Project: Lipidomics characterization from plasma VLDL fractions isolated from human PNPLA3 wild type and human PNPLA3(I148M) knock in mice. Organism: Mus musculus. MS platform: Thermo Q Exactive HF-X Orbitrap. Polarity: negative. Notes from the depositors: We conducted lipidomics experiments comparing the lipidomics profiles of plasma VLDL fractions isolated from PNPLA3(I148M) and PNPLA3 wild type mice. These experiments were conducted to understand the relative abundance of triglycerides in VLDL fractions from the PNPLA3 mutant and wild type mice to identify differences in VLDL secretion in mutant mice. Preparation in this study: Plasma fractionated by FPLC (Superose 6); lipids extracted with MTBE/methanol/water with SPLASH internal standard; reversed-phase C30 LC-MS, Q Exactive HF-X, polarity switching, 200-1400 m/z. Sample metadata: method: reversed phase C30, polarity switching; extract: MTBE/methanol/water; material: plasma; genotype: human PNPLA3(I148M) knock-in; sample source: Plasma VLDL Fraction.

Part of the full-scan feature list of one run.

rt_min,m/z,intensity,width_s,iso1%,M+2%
14.11,814.601,7.0e4,8,-,-
14.12,212.965,7.5e4,26,-,-
14.14,536.864,8.1e4,22,-,-
14.14,247.796,7.3e4,11,-,-
14.14,455.151,7.2e4,5,-,-
14.14,287.098,7.0e4,10,-,-
14.14,840.946,5.9e4,13,-,-
14.15,245.989,6.0e4,11,-,-
14.17,249.117,1.1e5,57,-,-
14.17,278.111,8.5e4,11,-,-
14.17,259.936,7.7e4,12,-,-
14.17,455.411,6.0e4,17,-,-
14.18,534.931,6.3e4,7,-,-
14.20,337.906,1.0e5,45,-,-
14.23,237.076,8.8e4,12,-,-
14.23,393.943,8.2e4,12,-,-
14.23,642.807,4.7e4,10,-,-
14.24,610.842,9.9e4,17,-,-
14.24,582.908,8.2e4,12,-,-
14.24,216.118,6.2e4,14,-,-
14.24,762.603,6.1e4,4,-,-
14.26,249.010,1.7e5,12,-,-
14.26,334.026,6.4e4,8,-,-
14.27,756.945,1.1e5,29,-,-
14.27,467.948,8.3e4,6,-,-
14.27,415.925,7.7e4,10,-,-
14.27,399.960,7.6e4,32,-,-
14.29,372.127,7.1e4,16,-,-
14.29,455.151,6.6e4,6,-,-
14.30,227.028,7.5e4,21,-,-
14.32,582.882,9.1e4,12,-,-
14.32,249.014,7.6e4,8,-,-
14.32,840.945,6.6e4,7,-,-
14.32,719.587,5.7e4,14,-,-
14.33,219.098,7.6e4,6,-,-
14.33,550.881,6.5e4,13,-,-
14.33,396.891,6.3e4,6,-,-
14.33,350.868,5.9e4,8,-,-
14.35,236.930,8.4e4,17,-,-
14.35,535.936,6.2e4,10,-,-
14.38,301.115,7.7e4,5,-,-
14.38,458.895,6.6e4,4,-,-
14.39,203.060,6.5e4,12,-,-
14.41,208.049,7.2e4,10,-,-
14.42,455.411,7.8e4,16,-,-
14.44,228.905,6.4e4,14,-,-
14.44,762.603,5.8e4,14,-,-
14.45,280.090,9.5e4,20,-,-
14.45,209.154,5.2e4,8,-,-
14.47,249.010,1.6e5,8,-,-
14.47,285.909,7.4e4,13,-,-
14.47,719.586,5.8e4,6,-,-
14.48,443.151,8.9e4,79,-,-
14.48,552.942,8.9e4,40,-,-
14.48,287.069,8.8e4,44,-,-
14.48,248.932,8.5e4,6,-,-
14.48,290.119,8.2e4,15,-,-
14.48,610.843,8.2e4,43,-,-
14.48,581.528,5.5e4,13,-,-
14.50,455.152,1.0e5,18,-,-
14.50,411.385,9.7e4,50,-,-
14.50,303.914,9.6e4,46,-,-
14.50,467.948,8.1e4,21,-,-
14.50,690.956,5.8e4,8,-,-
14.52,616.870,7.4e4,13,-,-
14.52,770.962,6.1e4,13,-,-
14.53,582.909,8.2e4,60,-,-
14.53,218.078,7.8e4,17,-,-
14.54,540.858,1.2e5,35,-,-
14.54,342.054,7.1e4,13,-,-
14.54,427.971,6.3e4,4,-,-
14.54,466.945,4.8e4,9,-,-
14.56,236.930,1.2e5,16,-,-
14.56,1044.857,1.2e5,7,82,-
14.56,640.626,9.7e4,7,-,-
14.56,582.882,9.5e4,22,-,-
14.56,482.958,8.0e4,43,-,-
14.56,701.585,7.8e4,21,-,-
14.56,1110.879,7.3e4,5,-,-
14.56,659.467,6.0e4,7,-,-
14.56,212.965,5.9e4,20,-,-
14.57,550.945,8.2e4,56,-,-
14.57,362.942,7.3e4,35,-,-
14.59,624.860,9.5e4,55,-,-
14.62,288.937,6.5e4,7,-,-
14.63,237.076,1.1e5,7,-,-
14.63,507.208,9.7e4,15,-,-
14.63,413.091,9.6e4,8,-,-
14.63,278.111,7.4e4,15,-,-
14.63,472.936,7.3e4,20,-,-
14.63,219.098,7.3e4,10,-,-
14.63,457.168,7.1e4,13,-,-
14.63,325.956,4.9e4,10,-,-
14.65,472.915,5.5e4,5,-,-
14.66,300.082,7.6e4,11,-,-
14.66,396.891,6.9e4,16,-,-
14.68,200.919,1.1e5,42,-,-
14.68,731.623,8.7e4,29,-,-
14.68,329.158,6.7e4,15,-,-
14.68,421.942,4.7e4,6,-,-
14.69,766.540,1.1e5,4,-,-
14.69,355.087,8.5e4,45,-,-
14.69,920.951,6.5e4,11,-,-
14.71,358.899,1.4e5,10,-,-
14.71,312.911,1.2e5,6,-,-
14.71,362.876,1.2e5,22,-,-
14.71,344.091,8.4e4,12,-,-
14.71,371.901,7.7e4,7,-,-
14.71,231.110,6.4e4,6,-,-
14.71,534.932,6.3e4,24,-,-
14.71,659.467,5.6e4,5,-,-
14.72,209.154,4.5e4,7,-,-
14.74,709.648,7.7e4,13,-,-
14.74,471.944,5.7e4,17,-,-
14.75,224.816,1.5e5,38,-,-
14.75,770.961,7.7e4,5,-,-
14.75,301.115,7.5e4,15,-,-
14.76,317.097,1.0e5,48,-,-
14.76,642.807,7.8e4,11,-,-
14.78,640.810,7.6e4,46,-,-
14.79,218.078,7.9e4,16,-,-
14.79,229.108,6.2e4,8,-,-
14.81,230.041,7.9e4,21,-,-
14.81,814.602,7.6e4,11,-,-
14.84,299.919,9.4e4,106,-,-
14.84,249.015,8.7e4,16,-,-
14.84,285.909,7.4e4,15,-,-
14.84,500.906,5.6e4,19,-,-
14.84,840.945,5.3e4,6,-,-
14.85,280.090,9.8e4,9,-,-
14.85,481.464,8.4e4,11,-,-
14.87,250.159,1.0e5,59,-,-
14.87,456.898,6.7e4,12,-,-
14.87,231.048,6.7e4,8,-,-
14.88,425.400,1.1e5,34,-,-
14.88,536.864,8.4e4,53,-,-
14.88,414.125,6.8e4,7,-,-
14.90,249.120,9.5e4,11,-,-
14.90,369.103,9.0e4,52,-,-
14.90,219.098,8.1e4,6,-,-
14.90,235.920,7.4e4,4,-,-
14.90,756.945,6.9e4,7,-,-
14.91,455.152,1.0e5,10,-,-
14.91,640.810,7.9e4,14,-,-
14.91,731.623,6.1e4,7,-,-
14.93,550.881,9.5e4,40,-,-
14.93,227.028,8.6e4,19,-,-
14.93,273.120,6.8e4,21,-,-
14.93,301.527,6.6e4,13,-,-
14.93,231.110,5.6e4,15,-,-
14.94,248.829,1.1e5,26,-,-
14.94,701.585,9.2e4,10,-,-
14.94,290.119,8.6e4,5,-,-
14.94,334.026,5.6e4,5,-,-
14.94,371.902,4.9e4,9,-,-
14.94,400.109,4.2e4,9,-,-
14.96,358.899,1.4e5,6,-,-
14.96,212.965,6.0e4,5,-,-
14.97,742.541,1.1e5,11,-,-
14.97,247.796,9.9e4,50,-,-
14.97,616.870,6.2e4,9,-,-
14.99,582.882,7.5e4,15,-,-
14.99,208.049,5.7e4,8,-,-
15.00,709.647,8.6e4,26,-,-
15.00,386.130,4.6e4,9,-,-
15.01,248.949,1.9e5,4,-,-
15.01,413.091,9.4e4,11,-,-
15.01,411.385,6.3e4,13,-,-
15.04,280.090,9.2e4,10,-,-
15.06,231.049,7.9e4,16,-,-
15.06,415.925,7.2e4,5,-,-
15.07,552.943,6.7e4,24,-,-
15.07,840.945,6.6e4,19,-,-
15.09,690.956,5.4e4,10,-,-
15.12,315.082,8.1e4,13,-,-
15.12,259.936,7.6e4,25,-,-
15.13,1095.853,8.0e4,7,-,-
15.15,507.207,6.6e4,9,-,-
15.15,301.525,6.2e4,10,-,-
15.15,472.936,6.1e4,16,-,-
15.16,248.937,1.8e5,25,-,-
15.16,249.023,1.7e5,52,-,-
15.16,248.831,1.3e5,27,-,-
15.16,230.041,8.9e4,23,-,-
15.16,814.601,8.2e4,30,-,-
15.16,287.070,7.9e4,9,-,-
15.18,212.910,1.6e5,5,-,-
15.18,303.914,1.0e5,31,-,-
15.18,562.874,8.4e4,22,-,-
15.18,247.795,7.4e4,8,-,-
15.18,701.585,6.7e4,4,-,-
15.18,390.871,5.5e4,9,-,-
15.19,350.868,1.8e5,9,-,-
15.19,207.931,1.4e5,18,-,-
15.19,249.117,1.2e5,46,-,-
15.19,248.730,9.7e4,37,-,-
15.19,227.028,7.5e4,16,-,-
15.21,735.582,9.5e4,98,-,-
15.21,228.905,5.7e4,11,-,-
15.22,313.047,5.3e4,9,-,-
15.24,300.082,5.1e4,11,-,-
15.25,358.899,1.3e5,20,-,-
15.25,249.120,9.2e4,10,-,-
15.25,484.955,8.0e4,58,-,-
15.28,219.098,7.7e4,10,-,-
15.29,758.942,6.2e4,9,-,-
15.29,231.110,6.0e4,9,-,-
15.29,317.965,5.9e4,6,-,-
15.29,414.125,5.2e4,10,-,-
15.31,224.817,1.3e5,19,-,-
15.31,731.623,6.9e4,18,-,-
15.31,218.078,6.8e4,11,-,-
15.32,509.494,7.2e4,8,-,-
15.32,232.932,6.9e4,10,-,-
15.32,237.076,6.2e4,11,-,-
15.34,245.989,6.5e4,13,-,-
15.35,652.828,7.9e4,22,-,-
15.38,325.184,9.0e4,34,-,-
15.38,247.796,8.1e4,6,-,-
15.38,552.943,7.3e4,7,-,-
15.40,301.115,6.3e4,23,-,-
15.41,362.942,1.0e5,30,-,-
15.41,443.151,6.7e4,11,-,-
15.41,466.945,5.1e4,13,-,-
15.43,709.647,6.2e4,6,-,-
15.43,500.907,6.1e4,6,-,-
15.43,656.886,4.9e4,6,-,-
15.44,439.416,1.5e5,66,-,-
15.44,357.153,6.5e4,4,-,-
15.46,250.159,9.4e4,13,-,-
15.46,288.936,7.7e4,41,-,-
15.46,273.120,6.5e4,6,-,-
15.47,652.829,8.8e4,4,-,-
15.49,372.127,9.3e4,18,-,-
15.49,399.960,6.9e4,10,-,-
15.50,249.009,1.8e5,17,-,-
15.50,280.090,7.6e4,19,-,-
15.51,219.098,8.3e4,13,-,-
15.51,582.882,8.1e4,12,-,-
15.53,224.813,1.4e5,22,-,-
15.53,231.048,9.7e4,8,-,-
15.53,267.068,9.6e4,12,-,-
15.53,287.070,9.5e4,34,-,-
15.54,346.997,6.9e4,15,-,-
15.56,540.858,7.9e4,78,-,-
15.56,840.945,7.6e4,14,-,-
15.57,455.152,7.1e4,20,-,-
15.59,582.908,9.6e4,50,-,-
15.59,216.118,6.4e4,11,-,-
15.59,610.842,5.6e4,6,-,-
15.60,770.961,8.0e4,15,-,-
15.62,278.111,1.0e5,21,-,-
15.62,511.474,6.4e4,16,-,-
15.62,658.819,6.3e4,10,-,-
15.62,793.629,5.6e4,12,-,-
15.62,292.091,5.6e4,9,-,-
15.63,249.116,1.0e5,14,-,-
15.63,230.041,8.9e4,72,-,-
15.63,329.158,7.0e4,33,-,-
15.63,624.859,6.4e4,10,-,-
15.65,227.028,8.1e4,8,-,-
15.65,228.905,7.8e4,7,-,-
15.65,652.829,7.3e4,7,-,-
15.65,413.090,4.9e4,11,-,-
15.66,250.159,1.0e5,19,-,-
15.66,237.076,9.1e4,17,-,-
15.66,357.153,8.1e4,8,-,-
15.68,560.876,1.5e5,13,-,-
15.68,756.945,1.1e5,42,-,-
15.68,482.957,8.8e4,52,-,-
15.71,290.119,8.1e4,17,-,-
15.72,248.730,1.2e5,11,-,-
15.72,358.899,1.0e5,4,-,-
15.72,249.214,1.0e5,10,-,-
15.72,202.918,9.5e4,140,-,-
15.72,719.586,6.1e4,7,-,-
15.72,229.107,5.0e4,8,-,-
15.75,249.119,1.0e5,17,-,-
15.76,249.023,1.7e5,63,-,-
15.76,483.443,1.2e5,63,-,-
15.76,300.081,6.8e4,17,-,-
15.78,500.906,6.6e4,26,-,-
15.78,209.154,5.9e4,20,-,-
15.78,325.956,5.5e4,7,-,-
15.79,552.943,6.6e4,36,-,-
15.81,247.796,7.7e4,18,-,-
15.81,610.843,7.6e4,5,-,-
15.81,1029.873,6.6e4,10,-,-
15.82,248.828,1.2e5,41,-,-
15.82,536.864,7.7e4,23,-,-
15.82,495.479,6.9e4,19,-,-
15.84,280.090,9.3e4,15,-,-
15.85,371.901,8.2e4,19,-,-
15.85,735.582,7.1e4,21,-,-
15.85,471.943,5.7e4,4,-,-
15.87,685.590,1.1e5,12,-,-
15.87,743.595,5.9e4,11,-,-
15.88,224.813,1.5e5,26,-,-
15.88,372.127,8.7e4,16,-,-
15.88,238.008,8.0e4,15,-,-
15.88,753.576,6.7e4,7,-,-
15.88,301.528,5.8e4,19,-,-
15.90,652.829,8.2e4,75,-,-
15.90,576.882,6.4e4,16,-,-
15.91,838.948,1.2e5,103,-,-
15.91,467.948,7.2e4,14,-,-
15.91,638.813,6.4e4,4,-,-
15.91,573.891,5.5e4,7,-,-
15.91,384.083,4.9e4,8,-,-
15.93,624.860,1.0e5,13,-,-
15.93,602.854,8.1e4,9,-,-
15.93,357.153,7.5e4,11,-,-
15.94,506.897,1.5e5,10,-,-
15.94,832.610,6.4e4,9,-,-
15.96,455.152,9.9e4,41,-,-
15.96,248.832,9.1e4,12,-,-
15.96,414.125,7.0e4,9,-,-
15.96,209.154,7.0e4,15,-,-
15.96,472.936,6.1e4,12,-,-
15.96,534.931,5.8e4,11,-,-
15.97,285.909,1.1e5,42,-,-
15.97,770.962,8.4e4,21,-,-
15.99,640.810,9.6e4,9,-,-
15.99,369.103,8.1e4,39,-,-
15.99,507.208,7.7e4,53,-,-
15.99,527.467,6.5e4,8,-,-
15.99,231.110,5.8e4,20,-,-
16.00,454.435,5.7e4,10,-,-
16.00,735.583,5.7e4,4,-,-
16.03,311.169,1.0e5,36,-,-
16.03,456.898,7.0e4,9,-,-
16.03,341.108,6.1e4,6,-,-
16.03,227.093,5.0e4,9,-,-
16.04,610.843,8.3e4,11,-,-
16.04,550.880,8.0e4,26,-,-
16.04,540.924,7.8e4,20,-,-
16.04,550.945,7.6e4,29,-,-
16.04,358.087,7.2e4,24,-,-
16.04,301.526,5.8e4,9,-,-
16.04,638.813,5.7e4,8,-,-
16.06,362.941,1.0e5,37,-,-
16.06,427.971,4.9e4,11,-,-
16.07,554.874,1.0e5,107,-,-
16.07,495.479,8.0e4,14,-,-
16.07,249.214,7.7e4,14,-,-
16.07,1029.872,6.3e4,14,-,-
16.07,313.046,5.5e4,7,-,-
16.07,294.179,5.3e4,12,-,-
16.07,616.870,5.0e4,13,-,-
16.09,224.816,1.4e5,15,-,-
16.10,248.729,1.1e5,17,-,-
16.10,709.647,9.0e4,41,-,-
16.10,231.110,8.2e4,25,-,-
16.13,325.184,1.1e5,63,-,-
16.15,239.903,7.0e4,31,-,-
16.16,228.905,7.2e4,27,-,-
16.16,386.130,6.3e4,18,-,-
16.18,372.127,7.5e4,13,-,-
16.18,527.467,7.5e4,7,-,-
16.18,642.807,7.4e4,9,-,-
16.18,228.981,4.7e4,6,-,-
16.19,285.909,1.0e5,67,-,-
16.19,290.119,9.1e4,26,-,-
16.19,511.474,7.8e4,11,-,-
16.21,208.073,8.9e4,37,-,-
16.21,743.595,6.3e4,11,-,-
16.22,609.558,1.2e5,9,-,-
16.22,231.048,4.7e4,10,-,-
16.23,325.956,8.2e4,9,-,-
16.25,677.546,1.0e5,7,-,-
16.25,248.933,9.5e4,11,-,-
16.25,1029.874,7.8e4,8,-,-
16.28,582.882,8.1e4,47,-,-
16.31,248.730,1.0e5,19,-,-
16.31,288.936,7.4e4,22,-,-
16.32,236.106,5.3e4,10,-,-
16.34,249.010,1.7e5,11,-,-
16.34,399.960,1.3e5,25,-,-
16.34,701.585,8.3e4,50,-,-
16.34,329.159,7.8e4,23,-,-
16.35,306.919,8.4e4,39,-,-
16.35,536.864,7.7e4,8,-,-
16.35,737.583,5.2e4,4,-,-
16.35,230.097,5.0e4,14,-,-
16.35,266.911,4.7e4,10,-,-
16.37,248.827,1.1e5,10,-,-
16.37,247.983,9.4e4,4,-,-
16.38,224.813,1.6e5,35,-,-
16.38,248.937,1.4e5,6,-,-
16.38,209.154,9.2e4,6,-,-
16.38,262.989,8.8e4,21,-,-
16.38,278.111,8.2e4,22,-,-
16.38,229.108,5.2e4,11,-,-
16.38,208.050,4.4e4,7,-,-
16.40,231.049,7.9e4,16,-,-
16.40,719.587,6.6e4,13,-,-
16.40,523.510,4.9e4,12,-,-
16.41,735.582,8.6e4,10,-,-
16.41,264.934,7.5e4,6,-,-
16.43,369.103,1.0e5,33,-,-
